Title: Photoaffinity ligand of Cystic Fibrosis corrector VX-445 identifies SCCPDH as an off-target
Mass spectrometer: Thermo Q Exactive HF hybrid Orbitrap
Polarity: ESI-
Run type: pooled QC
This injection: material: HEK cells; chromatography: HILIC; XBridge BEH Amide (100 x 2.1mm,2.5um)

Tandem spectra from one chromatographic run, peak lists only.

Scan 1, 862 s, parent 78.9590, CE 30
# ++++ (over 50%)
78.959
# + (up to 5%)
64.006	72.083

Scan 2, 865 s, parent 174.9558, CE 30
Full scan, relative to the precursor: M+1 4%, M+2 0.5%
# ++++ (over 50%)
146.961
# +++ (20 to 50%)
118.966
# + (up to 5%)
154.992	174.956

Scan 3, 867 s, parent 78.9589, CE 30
# ++++ (over 50%)
78.959
# + (up to 5%)
58.993	62.038	62.964	64.007

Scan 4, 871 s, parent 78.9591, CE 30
# ++++ (over 50%)
78.959
# + (up to 5%)
54.065	64.007

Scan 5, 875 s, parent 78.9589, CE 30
# ++++ (over 50%)
78.959
# + (up to 5%)
79.030

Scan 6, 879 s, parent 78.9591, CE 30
# ++++ (over 50%)
78.959
# + (up to 5%)
64.007

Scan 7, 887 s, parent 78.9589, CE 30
# ++++ (over 50%)
78.959
# + (up to 5%)
64.007

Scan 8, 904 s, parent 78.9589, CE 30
# ++++ (over 50%)
78.959
# + (up to 5%)
59.013	64.007

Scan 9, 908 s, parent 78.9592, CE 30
# ++++ (over 50%)
78.959
# + (up to 5%)
64.007	74.672

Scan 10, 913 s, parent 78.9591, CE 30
# ++++ (over 50%)
78.959
# + (up to 5%)
64.007

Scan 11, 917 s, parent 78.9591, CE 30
# ++++ (over 50%)
78.959
# + (up to 5%)
62.964	64.007

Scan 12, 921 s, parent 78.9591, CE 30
# ++++ (over 50%)
78.959
# + (up to 5%)
58.524	64.007	72.832

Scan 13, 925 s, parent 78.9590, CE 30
# ++++ (over 50%)
78.959
# + (up to 5%)
64.007	75.977

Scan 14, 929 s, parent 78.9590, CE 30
# ++++ (over 50%)
78.959
# + (up to 5%)
64.007

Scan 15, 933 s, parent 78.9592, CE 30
# ++++ (over 50%)
78.959
# + (up to 5%)
53.922	64.007	69.995

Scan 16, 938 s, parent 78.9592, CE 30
# ++++ (over 50%)
78.959
# + (up to 5%)
54.003	64.006

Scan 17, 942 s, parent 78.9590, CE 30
# ++++ (over 50%)
78.959
# + (up to 5%)
61.889	64.006

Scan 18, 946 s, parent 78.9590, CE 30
# ++++ (over 50%)
78.959
# + (up to 5%)
64.007

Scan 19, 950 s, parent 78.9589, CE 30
# ++++ (over 50%)
78.959
# + (up to 5%)
64.007	77.015

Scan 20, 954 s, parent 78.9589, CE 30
# ++++ (over 50%)
78.959
# + (up to 5%)
64.007

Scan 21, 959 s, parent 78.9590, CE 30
# ++++ (over 50%)
78.959
# + (up to 5%)
79.030

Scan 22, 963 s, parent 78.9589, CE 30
# ++++ (over 50%)
78.959
# + (up to 5%)
64.007

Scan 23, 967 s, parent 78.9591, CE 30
# ++++ (over 50%)
78.959
# + (up to 5%)
61.874	63.904	64.007

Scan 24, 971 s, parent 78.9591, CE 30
# ++++ (over 50%)
78.959
# + (up to 5%)
64.007	72.063	77.015

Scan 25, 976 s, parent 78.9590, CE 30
# ++++ (over 50%)
78.959
# + (up to 5%)
50.661	60.012	60.027	64.006

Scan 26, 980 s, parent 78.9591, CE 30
# ++++ (over 50%)
78.959
# + (up to 5%)
64.006

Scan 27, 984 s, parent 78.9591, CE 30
# ++++ (over 50%)
78.959
# + (up to 5%)
55.069	59.995	62.964	64.006

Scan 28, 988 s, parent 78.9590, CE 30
# ++++ (over 50%)
78.959
# + (up to 5%)
64.006	70.000

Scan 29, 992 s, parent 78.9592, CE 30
# ++++ (over 50%)
78.959
# + (up to 5%)
64.007

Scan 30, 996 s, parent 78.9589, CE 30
# ++++ (over 50%)
78.959
# + (up to 5%)
64.007	75.310

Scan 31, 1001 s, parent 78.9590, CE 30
# ++++ (over 50%)
78.959
# + (up to 5%)
57.708	62.984	64.007	64.767

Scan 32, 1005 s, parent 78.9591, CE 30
# ++++ (over 50%)
78.959
# + (up to 5%)
56.286	64.007	75.289	75.607

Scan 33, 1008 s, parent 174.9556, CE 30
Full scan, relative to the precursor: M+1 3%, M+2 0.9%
# ++++ (over 50%)
146.960
# +++ (20 to 50%)
118.965
# ++ (5 to 20%)
174.956
# + (up to 5%)
50.843	57.269	169.536

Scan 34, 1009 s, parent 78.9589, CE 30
# ++++ (over 50%)
78.959
# + (up to 5%)
64.007	65.738	70.066

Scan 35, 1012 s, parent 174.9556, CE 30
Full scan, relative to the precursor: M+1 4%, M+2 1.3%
# ++++ (over 50%)
146.961
# +++ (20 to 50%)
118.966
# + (up to 5%)
136.854	154.992	163.905	174.956

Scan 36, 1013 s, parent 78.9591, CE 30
# ++++ (over 50%)
78.959
# + (up to 5%)
64.006	69.993	77.015

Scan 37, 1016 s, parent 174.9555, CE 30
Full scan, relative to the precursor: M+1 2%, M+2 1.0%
# ++++ (over 50%)
146.961
# +++ (20 to 50%)
118.966
# ++ (5 to 20%)
174.956
# + (up to 5%)
69.965

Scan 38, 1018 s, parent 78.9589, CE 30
# ++++ (over 50%)
78.959
# + (up to 5%)
64.007

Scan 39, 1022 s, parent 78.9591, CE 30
# ++++ (over 50%)
78.959
# + (up to 5%)
64.708

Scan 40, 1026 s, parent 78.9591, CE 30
# ++++ (over 50%)
78.959
# + (up to 5%)
58.256	59.351	64.007	69.685	73.183

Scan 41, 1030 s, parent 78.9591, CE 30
# ++++ (over 50%)
78.959
# + (up to 5%)
63.039	64.007	74.328

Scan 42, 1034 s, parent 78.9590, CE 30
# ++++ (over 50%)
78.959
# + (up to 5%)
52.930	72.450

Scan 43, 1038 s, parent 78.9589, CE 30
# ++++ (over 50%)
78.959
# + (up to 5%)
56.519	64.006	65.079	77.015

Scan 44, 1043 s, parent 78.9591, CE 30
# ++++ (over 50%)
78.959
# + (up to 5%)
59.905	64.007	64.817	76.450

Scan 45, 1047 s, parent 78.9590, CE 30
# ++++ (over 50%)
78.959
# + (up to 5%)
58.478	64.007	73.076	73.905

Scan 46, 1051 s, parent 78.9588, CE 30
# ++++ (over 50%)
78.959
# + (up to 5%)
56.333	64.006

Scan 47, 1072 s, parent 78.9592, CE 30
# ++++ (over 50%)
78.959
# + (up to 5%)
64.007

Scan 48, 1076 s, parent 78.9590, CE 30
# ++++ (over 50%)
78.959
# + (up to 5%)
64.006

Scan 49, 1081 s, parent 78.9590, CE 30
# ++++ (over 50%)
78.959
# + (up to 5%)
51.844	57.679	64.007	64.763	74.776	75.257

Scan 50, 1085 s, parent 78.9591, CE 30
# ++++ (over 50%)
78.959
# + (up to 5%)
57.920	59.556	64.007	73.816

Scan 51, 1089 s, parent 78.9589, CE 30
# ++++ (over 50%)
78.959
# + (up to 5%)
51.291	55.699	62.378	64.007	73.090

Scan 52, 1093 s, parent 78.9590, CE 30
# ++++ (over 50%)
78.959
# + (up to 5%)
64.006

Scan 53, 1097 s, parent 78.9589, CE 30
# ++++ (over 50%)
78.959
# + (up to 5%)
52.251	56.206	64.007	76.048

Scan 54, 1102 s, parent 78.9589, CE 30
# ++++ (over 50%)
78.959
# + (up to 5%)
50.638	55.843	58.455	64.006	64.354	65.704	74.815

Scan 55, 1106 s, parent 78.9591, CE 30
# ++++ (over 50%)
78.959
# + (up to 5%)
63.913	64.007	64.323	69.395	71.755

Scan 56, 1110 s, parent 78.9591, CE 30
# ++++ (over 50%)
78.959
# + (up to 5%)
54.894	55.699	61.308	64.007	67.432

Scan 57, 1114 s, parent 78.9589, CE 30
# ++++ (over 50%)
78.959
# + (up to 5%)
64.006

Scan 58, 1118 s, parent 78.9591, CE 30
# ++++ (over 50%)
78.959
# + (up to 5%)
64.007	69.132

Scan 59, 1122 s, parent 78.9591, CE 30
# ++++ (over 50%)
78.959
# + (up to 5%)
56.356	64.007

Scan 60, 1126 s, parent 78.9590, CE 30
# ++++ (over 50%)
78.959
# + (up to 5%)
64.007	72.359

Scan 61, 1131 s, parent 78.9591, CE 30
# ++++ (over 50%)
78.959
# + (up to 5%)
55.664	64.007	73.251	77.015

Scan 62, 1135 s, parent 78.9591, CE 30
# ++++ (over 50%)
78.959
# + (up to 5%)
50.061	52.225	54.275	64.006	64.671	73.196

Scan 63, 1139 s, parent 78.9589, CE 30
# ++++ (over 50%)
78.959
# + (up to 5%)
54.227	64.007	69.792
